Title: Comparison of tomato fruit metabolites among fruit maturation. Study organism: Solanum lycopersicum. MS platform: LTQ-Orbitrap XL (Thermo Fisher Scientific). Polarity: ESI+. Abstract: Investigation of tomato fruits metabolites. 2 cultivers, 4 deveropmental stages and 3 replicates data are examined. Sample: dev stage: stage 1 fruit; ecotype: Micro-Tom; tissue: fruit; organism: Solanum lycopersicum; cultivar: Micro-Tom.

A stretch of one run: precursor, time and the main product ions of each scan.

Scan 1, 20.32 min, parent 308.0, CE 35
307.7 / 1000 | 265.6 / 29 | 289.7 / 11 | 290.8 / 6 | 279.8 / 6

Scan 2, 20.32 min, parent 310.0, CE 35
309.6 / 1000 | 267.7 / 25 | 291.8 / 8 | 292.8 / 2 | 268.7 / 2 | 232.8 / 1

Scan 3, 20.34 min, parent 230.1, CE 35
229.7 / 1000 | 211.8 / 72 | 193.8 / 34 | 181.8 / 16

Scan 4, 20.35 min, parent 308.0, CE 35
307.8 / 1000 | 265.7 / 29 | 289.9 / 6

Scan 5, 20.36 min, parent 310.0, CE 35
309.7 / 1000 | 267.7 / 29 | 281.8 / 6 | 291.8 / 5

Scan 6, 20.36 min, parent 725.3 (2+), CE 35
976.2 / 1000 | 814.0 / 348 | 977.2 / 292 | 815.1 / 219 | 456.6 / 182 | 294.8 / 163 | 648.1 / 104 | 644.1 / 96 | 563.1 / 89 | 707.3 / 81 | 538.0 / 62 | 523.0 / 60 | 645.4 / 59 | 486.2 / 58 | 708.2 / 57 | 545.3 / 47 | 295.8 / 47

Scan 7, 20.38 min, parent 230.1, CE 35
229.8 / 1000 | 211.7 / 80 | 193.8 / 28 | 181.7 / 24 | 212.9 / 7

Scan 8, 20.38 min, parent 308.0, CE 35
307.7 / 1000 | 265.6 / 29 | 289.8 / 7 | 279.7 / 6

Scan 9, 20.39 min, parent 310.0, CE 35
309.7 / 1000 | 267.7 / 26 | 291.9 / 7 | 281.8 / 6

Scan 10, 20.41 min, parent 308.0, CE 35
307.7 / 1000 | 265.7 / 32 | 279.8 / 8 | 289.7 / 5

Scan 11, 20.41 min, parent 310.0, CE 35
309.7 / 1000 | 267.7 / 30 | 281.7 / 7 | 291.8 / 5 | 292.8 / 3 | 268.7 / 2 | 290.8 / 1

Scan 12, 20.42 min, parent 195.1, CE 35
194.7 / 1000 | 134.9 / 1 | 106.9 / 1 | 153.8 / 1 | 117.0 / 1 | 149.0 / 1 | 186.0 / 1 | 120.8 / 1 | 136.9 / 1 | 126.0 / 1

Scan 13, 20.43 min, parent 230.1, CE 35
211.7 / 1000 | 193.8 / 361 | 212.7 / 322 | 181.8 / 268

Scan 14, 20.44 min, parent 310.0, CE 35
309.7 / 1000 | 267.6 / 28

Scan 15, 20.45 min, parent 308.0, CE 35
307.7 / 1000 | 265.6 / 30 | 289.9 / 5

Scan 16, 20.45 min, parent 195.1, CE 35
194.8 / 1000

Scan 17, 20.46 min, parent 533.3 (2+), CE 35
592.1 / 1000 | 456.4 / 256 | 430.0 / 184 | 294.8 / 139 | 442.8 / 96 | 514.9 / 88 | 591.4 / 79 | 455.7 / 57 | 324.6 / 43

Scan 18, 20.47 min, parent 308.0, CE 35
307.7 / 1000 | 265.6 / 32 | 279.8 / 8

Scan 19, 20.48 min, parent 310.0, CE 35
309.7 / 1000 | 267.6 / 27 | 291.8 / 7

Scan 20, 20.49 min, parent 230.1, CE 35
229.8 / 1000 | 211.8 / 79 | 193.8 / 31 | 181.8 / 19 | 212.9 / 8

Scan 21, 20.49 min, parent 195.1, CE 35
194.7 / 1000 | 176.9 / 5 | 166.8 / 2

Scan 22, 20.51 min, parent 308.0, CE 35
307.7 / 1000 | 265.7 / 35 | 279.9 / 6 | 289.8 / 6

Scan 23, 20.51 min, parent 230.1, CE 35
229.8 / 1000 | 211.8 / 73 | 193.8 / 32 | 181.8 / 22 | 212.9 / 6

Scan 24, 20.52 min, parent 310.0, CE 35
309.6 / 1000 | 267.7 / 30 | 292.0 / 7 | 281.8 / 7 | 268.7 / 3 | 292.9 / 2 | 263.9 / 1

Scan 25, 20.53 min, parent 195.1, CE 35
194.8 / 1000

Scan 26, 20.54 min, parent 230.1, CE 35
229.8 / 1000 | 211.8 / 86 | 193.8 / 34 | 181.8 / 18

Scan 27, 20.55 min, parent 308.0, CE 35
307.7 / 1000 | 265.6 / 30 | 289.8 / 5 | 279.9 / 4 | 290.7 / 4 | 272.1 / 2 | 243.8 / 2 | 272.8 / 1

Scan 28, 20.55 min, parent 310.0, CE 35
309.7 / 1000 | 267.6 / 25 | 291.9 / 8

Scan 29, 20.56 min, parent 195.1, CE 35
194.8 / 1000

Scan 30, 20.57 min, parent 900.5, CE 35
900.3 / 1000

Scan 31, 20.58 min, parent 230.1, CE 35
229.7 / 1000 | 211.7 / 77 | 193.9 / 36 | 181.8 / 19 | 212.8 / 6

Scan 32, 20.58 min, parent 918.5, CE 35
900.2 / 1000 | 414.1 / 114 | 901.2 / 91 | 432.0 / 87 | 594.1 / 49

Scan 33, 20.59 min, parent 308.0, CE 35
307.7 / 1000 | 265.7 / 27 | 279.7 / 7 | 289.9 / 7

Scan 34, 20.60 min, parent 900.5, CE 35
900.3 / 1000

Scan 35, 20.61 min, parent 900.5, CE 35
900.5 / 1000

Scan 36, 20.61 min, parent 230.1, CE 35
229.8 / 1000 | 211.7 / 76 | 193.9 / 31 | 181.8 / 20 | 212.8 / 7

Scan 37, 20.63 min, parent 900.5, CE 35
900.3 / 1000

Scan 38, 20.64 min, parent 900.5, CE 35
900.3 / 1000

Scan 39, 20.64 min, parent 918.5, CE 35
900.2 / 1000 | 414.1 / 100 | 432.0 / 93 | 918.2 / 69 | 901.2 / 61 | 594.1 / 54

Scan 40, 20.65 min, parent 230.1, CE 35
229.8 / 1000 | 211.8 / 70 | 193.8 / 34 | 181.7 / 19 | 212.8 / 5

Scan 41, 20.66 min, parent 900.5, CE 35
900.2 / 1000

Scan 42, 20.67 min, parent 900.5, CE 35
898.8 / 1000 | 896.1 / 852 | 884.4 / 445 | 414.1 / 386 | 883.3 / 327 | 576.1 / 299 | 274.2 / 228 | 871.2 / 222 | 576.8 / 196 | 819.9 / 177 | 738.9 / 163 | 559.1 / 153 | 739.7 / 150 | 740.5 / 102 | 386.4 / 85 | 561.1 / 83 | 415.4 / 54 | 416.1 / 54

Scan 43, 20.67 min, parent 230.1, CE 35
229.7 / 1000 | 211.8 / 75 | 193.8 / 33 | 181.8 / 21 | 212.8 / 6

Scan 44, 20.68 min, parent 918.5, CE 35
900.2 / 1000 | 918.3 / 124 | 414.0 / 99 | 901.3 / 86 | 432.0 / 74 | 594.1 / 51

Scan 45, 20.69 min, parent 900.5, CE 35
900.2 / 1000

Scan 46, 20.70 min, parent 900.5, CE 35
900.5 / 1000 | 884.3 / 6

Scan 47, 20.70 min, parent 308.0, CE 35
307.7 / 1000 | 265.6 / 28 | 289.8 / 7 | 279.8 / 6

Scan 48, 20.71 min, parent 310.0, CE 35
309.7 / 1000 | 267.6 / 31 | 281.8 / 5

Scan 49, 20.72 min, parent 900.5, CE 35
900.2 / 1000

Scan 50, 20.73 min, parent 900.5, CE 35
739.5 / 1000 | 578.2 / 612 | 740.3 / 485 | 577.3 / 458 | 836.7 / 390 | 397.1 / 355 | 414.2 / 346 | 883.5 / 327 | 416.0 / 315 | 884.4 / 264 | 843.0 / 263 | 515.9 / 259 | 778.7 / 215 | 257.1 / 195 | 881.1 / 171 | 399.1 / 134 | 871.0 / 105 | 872.3 / 104

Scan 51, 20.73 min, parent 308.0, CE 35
307.7 / 1000 | 265.7 / 26 | 289.8 / 7 | 279.8 / 6 | 290.8 / 5

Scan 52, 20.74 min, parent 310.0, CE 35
309.7 / 1000 | 267.6 / 25 | 291.8 / 8 | 281.7 / 6 | 268.8 / 4 | 292.9 / 2 | 251.9 / 2 | 264.0 / 2 | 245.9 / 1 | 265.0 / 1

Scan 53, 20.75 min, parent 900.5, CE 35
900.2 / 1000

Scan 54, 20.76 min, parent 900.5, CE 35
900.2 / 1000 | 895.9 / 9

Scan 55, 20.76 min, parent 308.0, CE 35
307.7 / 1000 | 265.7 / 27 | 289.7 / 9 | 279.8 / 6

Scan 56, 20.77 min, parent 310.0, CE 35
309.7 / 1000 | 267.7 / 31 | 291.8 / 6

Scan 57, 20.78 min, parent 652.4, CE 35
633.8 / 1000 | 592.1 / 899 | 593.2 / 199 | 574.1 / 118 | 652.1 / 76 | 471.9 / 62 | 412.0 / 42

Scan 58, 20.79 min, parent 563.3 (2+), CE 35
553.8 / 1000 | 651.9 / 530 | 633.9 / 222 | 456.4 / 172 | 651.2 / 100 | 489.9 / 76 | 294.7 / 73 | 574.1 / 69

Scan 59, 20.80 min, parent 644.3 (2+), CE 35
815.1 / 1000 | 814.2 / 600 | 593.2 / 124 | 626.0 / 109 | 294.6 / 105 | 627.0 / 100 | 592.2 / 78 | 457.7 / 78 | 456.2 / 74 | 635.2 / 66 | 754.0 / 65 | 619.1 / 57 | 652.7 / 52 | 490.2 / 43

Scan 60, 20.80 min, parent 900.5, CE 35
900.2 / 1000

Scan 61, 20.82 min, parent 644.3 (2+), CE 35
814.2 / 1000 | 815.2 / 954 | 294.7 / 186 | 456.6 / 174 | 433.0 / 148 | 644.2 / 134 | 627.0 / 80 | 593.2 / 73 | 487.2 / 71 | 324.7 / 65 | 754.5 / 62 | 240.5 / 51 | 562.7 / 48 | 216.8 / 46 | 626.1 / 45 | 554.5 / 43 | 652.4 / 43 | 592.1 / 42

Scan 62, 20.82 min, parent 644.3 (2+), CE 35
815.1 / 1000 | 814.1 / 457 | 294.7 / 107 | 324.7 / 85 | 816.2 / 74 | 593.3 / 70 | 644.3 / 64 | 592.0 / 63 | 553.4 / 57 | 653.2 / 55 | 627.0 / 54 | 456.0 / 52 | 652.1 / 51 | 456.8 / 46 | 216.9 / 44 | 568.6 / 43 | 457.4 / 43

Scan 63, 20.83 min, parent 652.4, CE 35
633.9 / 1000 | 592.1 / 626 | 574.2 / 61 | 593.1 / 59 | 472.0 / 43

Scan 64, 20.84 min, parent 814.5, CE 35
754.1 / 1000 | 755.1 / 154 | 634.0 / 58 | 574.1 / 45

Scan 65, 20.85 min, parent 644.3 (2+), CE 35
815.2 / 1000 | 814.1 / 910 | 456.4 / 218 | 294.7 / 121 | 592.1 / 110 | 644.7 / 101 | 324.7 / 78 | 593.2 / 67 | 652.1 / 63 | 626.0 / 46 | 653.2 / 42

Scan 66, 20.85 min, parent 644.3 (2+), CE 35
814.1 / 1000 | 815.2 / 969 | 294.7 / 184 | 456.6 / 171 | 592.2 / 81 | 455.8 / 76 | 457.6 / 70 | 593.2 / 62 | 652.3 / 54 | 653.3 / 51 | 324.5 / 49 | 554.3 / 46

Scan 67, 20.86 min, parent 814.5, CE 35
754.1 / 1000 | 755.2 / 75 | 634.1 / 62 | 574.1 / 48

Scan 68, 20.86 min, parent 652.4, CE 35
592.1 / 1000 | 633.8 / 699 | 593.1 / 70 | 472.1 / 62 | 652.1 / 54 | 574.2 / 44

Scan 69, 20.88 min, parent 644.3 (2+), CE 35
814.1 / 1000 | 815.1 / 382 | 644.1 / 247 | 456.4 / 146 | 592.1 / 135 | 626.0 / 110 | 294.6 / 99 | 627.1 / 65 | 324.6 / 43

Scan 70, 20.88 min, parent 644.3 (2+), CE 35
814.1 / 1000 | 815.1 / 886 | 456.5 / 201 | 592.1 / 152 | 294.7 / 152 | 455.8 / 63 | 593.2 / 59 | 553.6 / 55 | 324.6 / 46 | 569.0 / 43 | 644.0 / 42

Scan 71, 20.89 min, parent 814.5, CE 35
754.2 / 1000 | 755.2 / 115 | 634.1 / 66 | 574.1 / 43

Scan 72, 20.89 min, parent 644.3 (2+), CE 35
815.1 / 1000 | 814.1 / 465 | 816.1 / 237 | 436.5 / 188 | 456.5 / 120 | 593.2 / 89 | 294.7 / 75 | 457.5 / 62 | 592.1 / 59 | 382.7 / 55 | 1270.5 / 40

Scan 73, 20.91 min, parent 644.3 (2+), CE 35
814.1 / 1000 | 815.3 / 242 | 456.5 / 128 | 294.7 / 122 | 592.1 / 101 | 553.7 / 62 | 324.6 / 47 | 455.9 / 45

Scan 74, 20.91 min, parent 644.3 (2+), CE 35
814.2 / 1000 | 815.1 / 721 | 294.7 / 150 | 456.5 / 143 | 592.2 / 95 | 593.2 / 69 | 324.6 / 63 | 554.1 / 54
